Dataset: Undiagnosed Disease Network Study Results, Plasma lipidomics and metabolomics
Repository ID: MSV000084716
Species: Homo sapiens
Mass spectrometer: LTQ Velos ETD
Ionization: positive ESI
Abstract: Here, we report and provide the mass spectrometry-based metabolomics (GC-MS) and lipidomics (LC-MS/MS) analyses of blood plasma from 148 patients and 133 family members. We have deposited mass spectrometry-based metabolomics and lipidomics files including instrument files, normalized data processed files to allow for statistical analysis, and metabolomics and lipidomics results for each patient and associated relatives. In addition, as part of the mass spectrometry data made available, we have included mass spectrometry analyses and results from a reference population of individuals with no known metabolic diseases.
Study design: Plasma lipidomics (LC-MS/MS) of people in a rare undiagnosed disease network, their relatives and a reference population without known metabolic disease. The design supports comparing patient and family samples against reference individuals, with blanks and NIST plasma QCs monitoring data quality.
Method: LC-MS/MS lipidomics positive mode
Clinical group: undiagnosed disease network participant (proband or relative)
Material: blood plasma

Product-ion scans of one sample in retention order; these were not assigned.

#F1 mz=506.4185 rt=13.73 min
125.877:1 127.125:1 241.198:1 250.260:1 268.320:2 275.027:4 313.364:1 322.207:1 376.376:1 388.975:1 414.252:1 417.709:2 419.222:100 420.479:2 448.406:1 450.394:2 471.286:1 476.808:2 484.430:2 487.981:4 488.584:10 489.361:3

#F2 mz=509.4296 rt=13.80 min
122.983:4 154.098:24 356.299:81 357.190:4 449.455:1 453.196:1 477.469:1 478.410:27 479.389:2 490.483:1 491.455:2 492.356:2 509.429:100

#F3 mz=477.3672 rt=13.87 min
137.965:5 169.184:6 175.181:6 239.102:5 249.272:7 275.036:9 301.271:11 310.361:12 320.212:6 337.145:61 347.323:9 352.794:8 357.020:9 359.288:5 360.118:7 370.282:5 392.814:51 397.441:11 417.331:34 418.259:16 419.421:16 420.044:5 441.814:7 447.296:5 459.293:100 460.277:61 461.124:18 462.111:5

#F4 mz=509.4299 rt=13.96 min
123.080:3 154.042:27 155.082:1 356.217:100 357.189:4 449.311:2 478.311:28 491.363:4 492.171:2

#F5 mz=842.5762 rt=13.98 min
281.973:8 311.328:3 360.412:9 464.229:7 487.331:7 602.281:13 604.209:4 674.617:4 680.261:9 711.414:7 723.879:14 743.533:12 744.438:22 747.462:24 753.461:6 757.502:100 760.007:13 762.207:10 771.437:10 782.196:3 783.515:20 784.990:26 793.474:10 806.801:16 823.690:9 824.441:30

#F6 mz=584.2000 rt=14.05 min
163.060:2 237.079:100 238.080:32 239.076:56 311.098:5 312.098:3 313.095:6 357.067:1

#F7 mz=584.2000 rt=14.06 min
237.114:24 238.107:9 239.077:16 311.150:2 313.168:3 357.156:1 371.112:2 372.187:2 373.138:5 533.085:2 534.351:10 535.146:100

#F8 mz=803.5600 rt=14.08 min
203.064:8 204.075:6 219.120:100 220.115:79 221.083:17 505.159:1 506.191:1 560.468:2 561.331:1 562.244:1 728.089:1 729.504:4 730.410:7 784.411:2 785.407:7 786.381:30

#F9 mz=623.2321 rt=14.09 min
127.914:16 140.955:9 157.105:16 159.049:15 166.104:8 169.085:21 171.089:12 182.876:17 201.100:22 211.058:21 213.115:9 225.251:17 239.180:19 293.225:8 311.294:10 313.241:100 337.346:14 343.234:18 367.291:14 508.316:9 519.100:9 533.542:8 538.601:8 564.180:19 565.395:17 567.309:27 604.396:16 605.288:26

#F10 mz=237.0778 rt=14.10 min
86.078:2 104.132:100 105.114:10 109.052:3 111.005:3 119.153:2 123.092:5 135.162:1 136.109:7 140.056:13 163.178:7 171.130:6 172.074:11 177.213:3 180.203:15 181.158:5 195.221:1 205.230:2 209.010:4 218.181:16 219.164:54 222.927:4

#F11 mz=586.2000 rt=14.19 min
186.821:1 237.079:66 238.080:41 239.076:100 240.077:24 241.072:14 300.140:2 313.095:6 314.097:3 315.091:3 318.989:1 360.414:1

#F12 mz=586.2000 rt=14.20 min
237.058:10 238.069:8 239.095:19 240.031:6 241.040:6 313.076:3 314.184:2 315.193:1 359.022:1 372.167:1 373.178:6 374.200:1 375.134:2 388.135:1 389.208:1 527.509:1 535.031:3 536.158:10 537.103:100

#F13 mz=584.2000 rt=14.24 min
163.060:2 237.079:100 238.080:32 239.076:56 311.097:5 312.097:2 313.095:7

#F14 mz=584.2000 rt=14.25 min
237.068:23 238.033:8 239.019:15 311.252:2 313.211:3 357.151:1 371.202:2 372.181:2 373.071:5 387.075:2 533.419:2 535.056:100

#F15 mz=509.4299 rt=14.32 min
123.045:3 154.029:22 356.195:100 357.203:3 449.161:1 478.361:31 479.382:2 491.449:4 492.387:2

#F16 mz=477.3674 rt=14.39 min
123.102:5 231.099:3 277.215:6 280.301:4 285.218:5 313.678:3 337.198:14 346.300:4 356.424:5 371.208:7 392.190:12 392.943:8 403.340:17 409.347:5 417.226:9 417.834:6 419.270:24 427.494:3 433.049:3 435.120:7 445.413:100 449.331:4 450.448:3 456.244:3 457.534:3 459.429:42 460.448:72 468.804:4

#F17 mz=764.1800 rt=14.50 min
98.043:23 138.989:31 149.044:46 184.074:75 264.914:20 267.334:21 414.326:21 455.094:24 456.467:20 535.964:25 536.968:100 579.241:23

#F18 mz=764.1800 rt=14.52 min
609.350:1 623.083:3 625.049:9 639.288:1 641.013:2 654.940:2 656.007:6 656.989:27 669.092:2 683.597:1 698.986:5 703.483:1 704.320:3 705.471:2 712.956:7 727.760:1 729.081:26 730.379:1 731.130:3 745.239:3 746.479:44 747.108:100 747.924:2

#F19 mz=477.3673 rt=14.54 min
131.029:4 147.050:5 164.928:13 263.052:6 265.151:4 281.172:5 337.308:14 356.226:5 370.811:5 378.455:4 383.301:4 392.888:16 399.313:4 403.346:26 417.277:13 419.187:17 420.153:13 427.237:5 433.184:5 440.246:5 441.346:7 445.359:100 445.979:4 449.308:10 450.657:7 459.358:49 460.326:81 468.557:8

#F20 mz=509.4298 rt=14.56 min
123.120:3 154.034:31 356.229:100 357.263:4 449.337:2 451.548:1 478.334:27 479.242:3 491.314:4 492.443:4

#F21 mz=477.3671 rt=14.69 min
224.066:5 277.250:10 281.105:4 287.048:6 288.360:6 303.823:5 310.358:17 313.315:7 337.145:26 356.343:5 357.272:5 361.364:6 371.112:6 385.319:6 395.160:5 403.325:13 417.249:13 419.248:29 419.929:9 441.437:19 442.344:6 443.397:6 445.418:34 450.300:5 459.424:56 460.255:100 461.451:6 469.092:5

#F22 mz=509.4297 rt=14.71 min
154.057:29 356.239:100 357.318:5 449.170:2 467.388:1 478.332:35 479.287:4 490.506:2 491.433:4 492.372:3

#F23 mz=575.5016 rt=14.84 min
120.971:10 123.069:10 133.062:9 135.008:9 137.106:7 145.135:6 147.087:11 149.000:11 151.172:5 161.117:9 163.163:10 175.121:12 177.023:9 189.058:10 203.128:5 221.178:7 239.175:41 245.245:21 249.180:8 263.159:67 301.251:6 313.317:5 319.228:66 335.319:6 501.389:23 519.486:7 557.440:8 575.507:100

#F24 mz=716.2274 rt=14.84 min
147.066:6 149.045:9 163.060:3 184.073:3 207.032:4 221.084:6 223.063:14 225.042:6 237.079:63 239.094:1 266.999:16 281.051:28 285.010:18 297.081:2 299.061:13 311.098:3 324.986:1 326.963:1 341.017:56 355.069:100 359.028:27 371.101:6 400.985:2 415.036:3 429.089:16 531.461:1 532.460:3 656.455:4

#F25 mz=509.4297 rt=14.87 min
123.053:2 154.037:31 154.973:1 338.244:1 356.211:100 357.241:4 451.506:1 478.326:30 479.341:1 490.511:1 491.543:4 492.441:2

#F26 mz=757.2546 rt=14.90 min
183.982:33 239.298:15 334.326:14 413.301:18 498.358:22 573.378:21 576.737:12 598.984:17 615.482:22 616.650:14 633.406:30 636.418:29 637.272:11 644.004:18 653.273:27 672.091:53 672.815:14 680.628:12 695.931:39 697.348:100 698.397:49 699.308:30 721.281:57 728.275:16 731.233:17 738.660:36 739.441:48 747.982:23

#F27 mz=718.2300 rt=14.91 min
223.076:3 225.051:4 269.025:4 281.118:6 297.139:8 299.077:4 342.056:3 355.135:15 356.035:10 357.052:31 370.999:14 372.116:15 373.050:19 429.043:46 430.055:36 431.011:100 445.072:17 446.075:15 447.016:39 521.178:11 652.288:6 653.189:12 659.584:3 667.161:3 667.999:5 669.028:87 683.126:78 700.614:4

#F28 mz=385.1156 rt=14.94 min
147.066:16 149.045:31 163.060:34 167.056:3 181.071:4 225.042:1 237.079:3 281.051:100 283.030:1 297.046:73 299.061:47 385.117:44

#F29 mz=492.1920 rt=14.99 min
144.180:4 144.939:5 154.850:5 237.079:100 288.121:4 312.094:4 368.128:5 381.947:5 457.761:5 474.474:10

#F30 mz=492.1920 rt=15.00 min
132.025:1 198.220:1 219.218:2 237.016:100 237.983:2 239.180:2 254.137:1 280.229:1 311.063:7 371.155:7 385.129:41 404.039:2 421.487:1 434.200:2 442.996:3 446.258:1 447.279:4 459.820:1 473.442:7 474.682:25 475.491:1

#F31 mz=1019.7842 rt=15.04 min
106.009:21 126.894:20 236.749:19 249.279:19 257.008:21 286.991:23 288.253:18 357.218:20 368.994:20 370.061:18 400.922:49 402.820:16 418.930:19 541.159:20 633.570:19 671.479:34 677.979:22 730.696:22 812.728:19 820.622:20 857.578:32 983.711:100

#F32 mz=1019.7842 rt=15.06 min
400.877:18 425.674:9 426.900:7 492.436:8 577.075:8 613.498:10 721.721:14 856.915:27 857.562:35 858.823:7 877.103:8 879.511:8 901.464:7 903.469:22 909.686:7 934.344:44 935.248:12 937.573:10 955.419:6 956.373:12 959.202:43 960.558:17 962.130:18 965.643:6 981.418:18 983.652:100 984.630:7 1001.176:11

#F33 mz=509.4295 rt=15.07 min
123.066:3 154.078:25 356.268:100 357.341:6 438.409:1 478.360:25 479.480:2 491.467:5 492.419:2

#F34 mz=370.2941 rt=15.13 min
81.107:15 95.114:4 98.037:8 120.869:2 123.072:100 135.084:3 139.053:2 154.060:45 160.063:3 161.151:5 162.166:2 175.081:3 189.220:4 190.215:2 199.173:32 201.096:3 217.115:13 229.291:8 234.285:2 257.273:3 274.216:2 283.144:3 311.300:4 313.283:2 314.313:7 339.343:15 342.402:2 352.388:3

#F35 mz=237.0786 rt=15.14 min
87.107:2 99.105:5 102.982:2 104.046:100 105.105:10 121.118:3 122.074:8 123.057:4 131.163:1 132.027:2 136.979:4 138.053:8 140.057:11 150.087:4 159.074:4 164.120:8 166.166:2 167.050:3 171.187:3 174.932:1 176.869:1 181.186:2 208.259:7 218.104:10 219.122:49

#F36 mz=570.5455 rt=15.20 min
121.004:5 123.069:5 125.068:2 134.926:13 136.132:2 137.031:6 144.081:2 148.980:7 151.069:4 152.988:4 158.062:3 163.065:2 172.099:3 207.174:5 225.087:44 253.013:2 254.196:20 271.298:8 272.206:100 299.201:2 310.059:2 328.243:14 371.178:4 495.497:2 496.408:11 514.428:3 552.467:2 553.291:11

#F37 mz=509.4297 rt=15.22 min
123.059:2 154.114:23 356.284:100 357.262:3 419.339:1 449.333:2 478.395:28 479.471:3 490.598:2 491.452:4

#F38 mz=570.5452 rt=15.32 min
121.018:7 123.020:7 125.099:3 135.000:11 137.052:6 149.050:7 150.185:1 151.112:3 153.020:4 157.099:1 163.152:4 164.093:2 165.086:2 172.160:4 207.257:4 223.118:1 225.158:46 254.208:22 272.302:100 281.304:1 283.307:2 328.330:12 371.202:4 496.492:12 513.470:3 514.315:12 552.391:4 553.356:6

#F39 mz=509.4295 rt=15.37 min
154.074:29 155.124:1 225.173:1 356.282:100 357.323:7 449.231:2 478.349:26 479.449:2 491.405:5 492.469:2

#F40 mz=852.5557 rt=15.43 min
202.986:1 265.013:3 282.956:100 283.832:1 401.226:1 569.599:1 570.489:30 581.252:1 592.473:33 610.435:7

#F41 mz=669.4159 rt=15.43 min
126.037:11 172.087:12 372.329:12 460.872:12 499.240:100 550.739:11 555.303:55 611.361:17 650.519:11

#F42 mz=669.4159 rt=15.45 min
151.016:2 238.211:2 312.144:2 343.060:3 385.283:3 395.369:2 413.384:2 447.269:3 476.176:2 483.522:4 485.481:2 486.435:5 563.555:3 564.964:7 584.849:3 587.451:2 606.270:2 611.287:44 613.363:4 619.760:3 624.344:5 633.323:3 650.942:8 651.780:13 652.625:9 653.443:2 660.534:3 669.408:100

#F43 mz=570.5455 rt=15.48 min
121.033:6 123.087:7 124.979:3 134.935:12 136.992:5 148.965:7 151.108:3 153.078:4 158.100:3 163.079:3 165.155:2 172.193:3 207.135:4 225.138:41 253.240:2 254.256:22 271.226:8 272.205:100 273.169:2 283.308:2 310.188:2 328.328:10 346.309:2 458.114:2 496.526:12 513.078:2 514.266:17 553.291:4

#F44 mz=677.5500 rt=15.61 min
184.008:100 184.999:32 185.986:14 658.435:2 659.452:9

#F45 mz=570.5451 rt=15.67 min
121.044:5 122.940:7 125.132:2 135.019:12 137.096:4 144.145:2 149.049:5 151.039:5 153.086:4 158.172:4 163.169:4 164.146:1 172.213:3 186.213:2 207.087:5 225.191:44 253.282:2 254.252:21 271.315:7 272.235:100 273.222:2 281.172:2 310.380:1 328.277:13 371.206:2 496.529:11 514.607:3 553.488:2

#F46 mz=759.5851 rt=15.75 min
183.978:44 280.950:25 430.100:7 492.454:7 503.355:10 570.650:17 572.558:14 573.621:9 574.549:14 593.494:7 606.666:14 611.586:11 618.494:15 619.647:18 620.354:7 635.451:10 641.543:13 646.072:8 682.638:7 686.587:7 697.381:12 699.390:100 700.429:55 701.476:76 727.876:7 729.951:23 741.641:27 742.515:36

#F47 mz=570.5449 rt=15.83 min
121.033:4 121.999:1 123.118:6 125.067:2 128.858:1 135.040:12 136.136:1 137.071:5 143.976:2 149.035:7 151.177:4 153.190:3 157.155:1 158.132:3 163.182:4 165.160:1 173.165:1 186.216:1 187.205:1 209.230:1 225.191:43 272.310:100 273.155:3 328.367:13 496.519:12 514.599:2

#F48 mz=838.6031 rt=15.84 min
434.212:1 457.207:4 475.170:1 504.274:2 549.192:3 596.346:2 610.518:2 653.654:1 728.663:1 780.616:7 788.836:1 802.434:100 803.476:4 806.591:2 820.562:3

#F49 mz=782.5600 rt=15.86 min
184.033:100 185.040:20 186.027:6 299.282:1 300.321:1 464.261:3 465.227:4 466.292:1 492.209:1 521.288:1 539.378:1 627.425:2 697.515:5 725.502:10 726.507:5 763.562:1 764.586:1

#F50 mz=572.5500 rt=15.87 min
121.021:5 122.110:4 123.043:7 125.073:4 135.054:15 136.031:10 137.054:8 148.938:8 150.094:6 151.098:7 153.103:4 154.160:4 158.122:6 163.141:4 207.141:5 208.153:4 225.184:50 226.190:38 254.260:17 255.288:19 272.303:96 273.311:100 274.296:12 328.316:12 329.339:16 497.481:18 498.484:5 515.559:3

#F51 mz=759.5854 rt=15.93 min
183.998:28 281.008:31 461.231:17 476.175:16 487.197:19 502.290:25 503.781:17 519.380:10 523.170:12 526.424:10 570.447:16 571.611:12 597.375:16 598.388:19 620.995:31 635.449:26 698.565:20 699.618:25 700.403:100 701.401:71 715.625:69 716.344:15 723.427:17 727.203:9 740.255:11 741.584:37 742.445:95 743.854:14
